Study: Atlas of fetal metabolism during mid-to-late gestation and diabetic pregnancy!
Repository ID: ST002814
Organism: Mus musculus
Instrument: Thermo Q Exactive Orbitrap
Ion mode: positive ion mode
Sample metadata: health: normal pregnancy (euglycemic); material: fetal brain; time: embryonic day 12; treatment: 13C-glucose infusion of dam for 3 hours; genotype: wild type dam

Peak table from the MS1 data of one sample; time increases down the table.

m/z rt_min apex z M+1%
217.0674 5.48 1.7e5 1 11
330.1300 5.48 7.0e4 - -
312.1640 5.48 6.7e4 - -
166.1069 5.48 6.3e4 - -
292.1491 5.48 5.8e4 - -
218.1131 5.48 3.2e4 - -
172.0364 5.48 3.0e4 - -
182.1018 5.48 2.7e4 - -
457.1888 5.48 2.4e4 - -
206.1379 5.48 2.4e4 - -
277.0844 5.48 2.2e4 - -
589.2180 5.48 2.1e4 - -
190.0493 5.48 2.0e4 - -
151.1113 5.48 1.8e4 - -
152.0371 5.48 1.8e4 - -
435.2068 5.48 1.7e4 - -
118.1014 5.54 1.8e5 - -
356.2165 5.54 1.4e5 1 17
212.0860 5.54 1.3e5 - -
400.1134 5.54 1.3e5 1 19
212.0807 5.54 6.2e4 - -
155.0099 5.54 5.6e4 - -
339.1750 5.54 3.3e4 - -
500.2949 5.54 3.3e4 - -
188.0912 5.54 3.1e4 - -
272.0881 5.54 2.8e4 - -
237.1953 5.54 2.5e4 - -
164.0734 5.54 2.2e4 - -
186.0756 5.54 2.1e4 - -
786.5955 5.54 2.1e4 - -
416.0868 5.54 1.8e4 - -
177.0863 5.54 1.8e4 - -
214.1186 5.54 1.4e4 - -
260.1959 5.54 1.3e4 - -
238.1791 5.54 1.3e4 - -
217.1540 5.54 1.3e4 - -
421.1986 5.54 1.2e4 - -
194.1017 5.59 1.6e5 1 9
212.0837 5.59 1.4e5 - -
212.0616 5.59 1.2e5 - -
215.0935 5.59 6.7e4 - -
130.0696 5.59 4.1e4 - -
399.3565 5.59 4.0e4 - -
300.1906 5.59 3.3e4 - -
174.9973 5.59 2.6e4 - -
266.0736 5.59 2.6e4 - -
245.0760 5.59 2.5e4 - -
384.1775 5.59 2.5e4 - -
304.1491 5.59 2.1e4 - -
338.1543 5.59 1.9e4 - -
131.0831 5.59 1.9e4 - -
130.1250 5.59 1.8e4 - -
135.0663 5.59 1.8e4 - -
196.0630 5.59 1.7e4 - -
283.0317 5.59 1.6e4 - -
104.0593 5.59 1.6e4 - -
222.1079 5.59 1.5e4 - -
146.1171 5.59 1.4e4 - -
267.0577 5.65 2.2e5 1 9
257.0733 5.65 1.6e5 - -
352.1699 5.65 9.5e4 - -
235.0916 5.65 7.8e4 - -
216.1223 5.65 6.7e4 - -
212.0738 5.65 6.4e4 - -
84.0812 5.65 6.1e4 - -
273.0473 5.65 6.0e4 - -
174.0381 5.65 5.6e4 - -
244.0786 5.65 5.1e4 - -
212.1166 5.65 4.3e4 - -
478.1449 5.65 3.8e4 - -
269.1344 5.65 3.7e4 - -
171.0891 5.65 3.6e4 - -
448.0841 5.65 3.2e4 - -
162.0496 5.65 2.9e4 - -
428.1542 5.65 2.3e4 - -
616.1738 5.65 2.1e4 - -
281.1347 5.65 2.1e4 - -
284.1692 5.65 1.8e4 - -
280.1615 5.65 1.1e4 - -
166.0718 5.70 7.2e4 - -
244.1280 5.70 5.8e4 - -
185.1643 5.70 4.2e4 - -
167.0910 5.70 3.5e4 - -
130.1023 5.70 2.7e4 - -
252.1179 5.70 2.5e4 - -
145.0968 5.70 2.3e4 - -
208.0809 5.70 2.2e4 - -
103.0504 5.70 1.9e4 - -
256.0580 5.70 1.4e4 - -
786.1613 5.75 6.8e4 1 41
381.1785 5.75 5.3e4 - -
468.1603 5.75 4.4e4 - -
203.1019 5.75 4.3e4 - -
192.1225 5.75 3.5e4 - -
316.1141 5.75 2.5e4 - -
203.1384 5.81 1.3e5 - -
350.1541 5.81 5.8e4 - -
267.1188 5.81 5.6e4 - -
245.1486 5.81 4.5e4 - -
337.1590 5.81 3.9e4 - -
256.0840 5.81 1.7e4 - -
216.0658 5.81 1.6e4 - -
115.0503 5.86 2.3e5 - -
116.0514 5.86 1.7e5 - -
115.9702 5.86 1.5e5 - -
155.0422 5.86 4.5e4 - -
371.1209 5.86 4.3e4 - -
248.1230 5.91 2.3e5 1 10
354.2008 5.91 1.6e5 - -
160.0340 5.91 8.9e4 - -
498.2785 5.91 6.6e4 - -
154.0260 5.91 6.3e4 - -
219.1331 5.91 5.6e4 - -
211.1046 5.91 5.5e4 - -
176.0912 5.91 5.0e4 - -
90.0916 5.91 3.6e4 - -
252.0474 5.91 2.9e4 - -
172.0961 5.91 2.8e4 - -
203.1829 5.91 2.4e4 - -
174.1484 5.91 2.3e4 - -
235.1684 5.91 2.0e4 - -
428.2376 5.91 1.7e4 - -
290.2676 5.91 1.6e4 - -
387.1415 5.96 1.7e5 - -
309.1464 5.96 1.3e5 - -
286.1749 5.96 1.1e5 - -
254.1226 5.96 9.6e4 - -
279.0998 5.96 8.9e4 - -
253.1149 5.96 7.6e4 - -
409.1230 5.96 6.0e4 - -
313.1509 5.96 4.8e4 - -
204.0625 5.96 4.8e4 - -
72.0724 5.96 4.8e4 - -
368.1648 5.96 4.6e4 - -
294.0604 5.96 4.6e4 - -
316.0422 5.96 4.5e4 - -
119.0489 5.96 4.4e4 - -
397.3408 5.96 4.3e4 - -
152.0703 5.96 4.0e4 - -
360.1208 5.96 4.0e4 - -
306.0798 5.96 3.5e4 - -
227.1381 5.96 2.1e4 - -
165.0541 6.02 2.2e5 - -
116.0894 6.02 1.4e5 - -
445.1633 6.02 1.0e5 - -
71.0690 6.02 8.9e4 - -
157.0968 6.02 7.7e4 - -
226.0442 6.02 7.2e4 - -
350.1000 6.02 7.2e4 - -
147.0436 6.02 6.0e4 - -
343.2326 6.02 5.0e4 - -
217.1175 6.02 3.3e4 - -
284.0976 6.07 6.3e4 - -
229.1539 6.07 5.5e4 - -
117.0583 6.07 4.7e4 - -
393.1668 6.07 3.8e4 - -
199.1687 6.07 2.9e4 - -
188.0345 6.13 2.3e5 - -
160.1539 6.13 1.6e5 - -
116.1053 6.13 1.4e5 - -
204.0085 6.13 6.3e4 - -
330.1679 6.13 4.0e4 - -
386.0974 6.18 9.1e4 - -
162.1569 6.18 5.5e4 - -
162.0688 6.18 4.7e4 - -
225.0861 6.18 4.2e4 - -
130.1588 6.18 3.0e4 - -
162.0799 6.23 1.8e5 - -
160.1444 6.23 1.0e5 - -
247.1280 6.23 9.4e4 - -
102.0912 6.23 5.5e4 - -
136.0613 6.23 4.7e4 - -
152.1275 6.23 3.4e4 - -
91.2858 6.23 2.2e4 - -
161.1299 6.28 1.9e5 - -
213.0629 6.28 1.2e5 - -
407.1088 6.28 9.8e4 - -
388.1375 6.28 6.2e4 - -
83.0607 6.28 4.4e4 - -
408.1416 6.28 3.6e4 - -
122.0960 6.28 3.6e4 - -
103.0390 6.28 2.9e4 - -
160.1092 6.33 2.3e5 - -
162.1690 6.33 2.0e5 - -
160.1188 6.33 1.3e5 - -
181.0077 6.33 8.0e4 - -
160.1483 6.33 6.8e4 - -
230.0416 6.33 5.8e4 - -
112.0756 6.33 4.9e4 - -
471.1601 6.33 4.6e4 - -
440.2039 6.33 4.6e4 - -
150.0577 6.33 4.1e4 - -
199.0361 6.38 1.7e5 - -
269.0385 6.38 1.6e5 - -
160.1594 6.38 1.3e5 - -
183.0428 6.38 9.7e4 - -
160.1215 6.38 9.2e4 - -
167.1536 6.38 8.8e4 - -
163.1324 6.38 6.1e4 - -
139.0175 6.38 6.0e4 - -
178.1068 6.38 5.1e4 - -
390.1439 6.38 4.9e4 - -
221.0178 6.38 4.7e4 - -
102.0914 6.38 4.6e4 - -
260.0731 6.44 2.1e5 - -
162.1295 6.44 1.1e5 - -
144.1014 6.44 9.5e4 - -
262.1277 6.44 8.7e4 - -
213.0151 6.44 5.4e4 - -
342.2009 6.44 5.1e4 - -
276.1948 6.44 5.0e4 - -
480.1257 6.44 4.8e4 - -
334.1385 6.44 4.3e4 - -
304.2470 6.44 3.9e4 - -
204.0772 6.49 1.4e5 - -
205.0806 6.49 3.9e4 - -
158.1173 6.49 3.1e4 - -
224.0522 6.49 3.0e4 - -
246.1328 6.49 2.7e4 - -
180.0861 6.55 2.2e5 1 12
238.0914 6.55 1.9e5 - -
203.0738 6.55 1.8e5 - -
344.0875 6.55 1.6e5 - -
168.0761 6.55 1.5e5 - -
203.0520 6.55 1.4e5 - -
259.0916 6.55 9.3e4 - -
228.0528 6.55 7.1e4 - -
330.1281 6.55 6.1e4 - -
252.1433 6.55 5.5e4 - -
720.0165 6.55 5.3e4 - -
289.0477 6.55 5.2e4 - -
228.1223 6.55 4.6e4 - -
204.0860 6.55 4.6e4 - -
292.0344 6.55 4.2e4 - -
341.1540 6.55 4.0e4 - -
533.1926 6.55 3.3e4 - -
168.0680 6.55 3.0e4 - -
154.0493 6.55 3.0e4 - -
173.0916 6.55 2.9e4 - -
151.0961 6.55 2.8e4 - -
758.5655 6.55 2.2e4 - -
254.0685 6.55 2.2e4 - -
139.0499 6.55 2.1e4 - -
212.1482 6.55 1.7e4 - -
131.0813 6.55 1.6e4 - -
717.0584 6.60 1.4e5 - -
384.1485 6.60 1.2e5 - -
256.1646 6.60 1.2e5 1 14
709.0701 6.60 1.2e5 - -
192.0497 6.60 1.0e5 - -
215.0935 6.60 1.0e5 - -
198.0966 6.60 9.8e4 - -
356.0897 6.60 9.2e4 - -
332.0739 6.60 7.6e4 - -
383.2160 6.60 6.8e4 - -
719.0552 6.60 6.6e4 - -
240.1415 6.60 6.5e4 - -
210.0604 6.60 6.1e4 - -
200.1124 6.60 6.1e4 - -
228.1071 6.60 5.5e4 - -
158.0808 6.60 5.3e4 - -
190.0815 6.60 5.2e4 - -
225.0709 6.60 5.1e4 - -
716.0218 6.60 4.9e4 - -
201.0152 6.60 4.6e4 - -
277.0883 6.60 4.2e4 - -
286.1134 6.60 4.0e4 - -
272.1330 6.60 3.9e4 - -
100.0759 6.60 3.8e4 - -
248.1118 6.60 3.8e4 - -
169.1219 6.60 2.8e4 - -
186.1063 6.60 2.8e4 - -
166.1069 6.60 2.6e4 - -
189.1129 6.60 2.5e4 - -
193.1329 6.60 2.5e4 - -
232.0420 6.60 2.4e4 - -
191.1100 6.60 2.3e4 - -
159.0760 6.60 2.2e4 - -
228.2314 6.60 1.7e4 - -
205.0854 6.60 1.6e4 - -
244.0477 6.65 2.2e5 - -
282.1173 6.65 2.1e5 1 30
255.1169 6.65 2.0e5 1 29
183.0857 6.65 2.0e5 - -
253.1103 6.65 1.7e5 - -
574.0925 6.65 1.4e5 1 22
212.0858 6.65 1.4e5 - -
254.1137 6.65 1.3e5 - -
288.1373 6.65 7.4e4 - -
86.0604 6.65 5.9e4 - -
261.1372 6.65 4.4e4 - -
288.0113 6.65 4.1e4 - -
360.1388 6.65 4.0e4 - -
207.1075 6.65 3.3e4 - -
596.0739 6.65 2.7e4 - -
261.0748 6.65 2.2e4 - -
174.1120 6.65 2.0e4 - -
204.0974 6.71 2.0e5 1 13
274.0887 6.71 1.7e5 - -
266.0294 6.71 1.1e5 - -
219.0969 6.71 1.0e5 1 26
212.1310 6.71 9.6e4 - -
275.0921 6.71 6.5e4 - -
277.0990 6.71 6.4e4 - -
280.1089 6.71 6.2e4 - -
178.0705 6.71 4.7e4 - -
276.0953 6.71 4.5e4 - -
234.0963 6.71 3.9e4 - -
292.1016 6.71 3.6e4 - -
247.0770 6.71 2.8e4 - -
487.2111 6.71 2.7e4 - -
235.1169 6.71 2.7e4 - -
477.1170 6.71 2.5e4 - -
375.1159 6.71 2.5e4 - -
208.0778 6.71 1.8e4 - -
214.0983 6.76 1.9e5 1 14
164.0289 6.76 1.1e5 - -
194.0654 6.76 1.1e5 - -
120.1005 6.76 9.4e4 - -
176.1276 6.76 8.9e4 - -
211.0877 6.76 7.4e4 - -
205.1178 6.76 7.3e4 - -
304.0991 6.76 7.1e4 1 26
363.1052 6.76 5.8e4 - -
314.0835 6.76 5.5e4 - -
209.0682 6.76 4.7e4 - -
385.0870 6.76 4.6e4 - -
260.1708 6.76 4.3e4 - -
155.0421 6.76 3.1e4 - -
186.1232 6.76 2.4e4 - -
345.1673 6.76 2.3e4 - -
187.1071 6.76 2.3e4 - -
416.1546 6.76 2.1e4 - -
359.1831 6.76 2.1e4 - -
429.1573 6.76 1.9e4 - -
252.0475 6.76 1.6e4 - -
406.1305 6.81 2.1e5 1 16
212.1275 6.81 1.6e5 - -
212.0836 6.81 1.6e5 - -
312.1153 6.81 1.5e5 - -
176.0912 6.81 1.4e5 - -
142.0471 6.81 1.2e5 - -
216.0472 6.81 9.8e4 - -
358.1959 6.81 9.2e4 - -
310.1118 6.81 7.7e4 - -
212.0805 6.81 6.1e4 - -
233.0623 6.81 5.9e4 - -
195.0873 6.81 4.8e4 - -
212.0536 6.81 4.8e4 - -
503.2065 6.81 4.6e4 - -
212.1381 6.81 4.3e4 - -
501.2205 6.81 3.5e4 - -
216.0858 6.81 3.5e4 - -
198.0425 6.81 3.5e4 - -
422.1045 6.81 3.3e4 - -
168.0684 6.81 3.2e4 - -
487.2779 6.81 2.8e4 - -
265.1019 6.81 2.6e4 - -
174.0757 6.81 2.6e4 - -
84.0448 6.81 2.5e4 - -
124.0967 6.81 2.3e4 - -
221.0417 6.81 2.3e4 - -
346.1228 6.81 2.2e4 - -
304.1490 6.81 1.8e4 - -
128.0704 6.81 1.4e4 - -
251.0537 6.81 1.3e4 - -
219.0468 6.87 2.1e5 - -
212.1030 6.87 1.1e5 - -
146.1647 6.87 8.9e4 - -
231.0968 6.87 7.3e4 - -
121.0625 6.87 6.1e4 - -
401.2131 6.87 5.9e4 - -
161.0917 6.87 4.9e4 - -
346.1053 6.87 4.6e4 - -
148.0600 6.87 4.5e4 - -
245.1123 6.87 3.9e4 - -
189.0864 6.87 3.4e4 - -
212.0713 6.87 2.9e4 - -
192.1589 6.87 2.3e4 - -
373.2067 6.87 2.2e4 - -
441.1531 6.87 2.0e4 - -
333.0851 6.87 1.9e4 - -
294.1169 6.87 1.8e4 - -
266.1222 6.93 1.5e5 - -
364.1158 6.93 9.8e4 - -
360.1485 6.93 6.5e4 - -
120.0293 6.93 6.2e4 - -
272.1424 6.93 6.2e4 - -
267.1256 6.93 5.0e4 - -
212.1110 6.93 4.9e4 - -
233.1123 6.93 4.5e4 - -
308.0898 6.93 4.4e4 - -
268.1292 6.93 3.9e4 - -
218.1492 6.93 3.3e4 - -
120.0740 6.93 2.4e4 - -
179.0632 6.93 2.1e4 - -
208.0633 6.93 1.9e4 - -
184.0363 6.93 1.7e4 - -
329.0999 6.93 1.6e4 - -
773.0746 6.98 1.9e5 - -
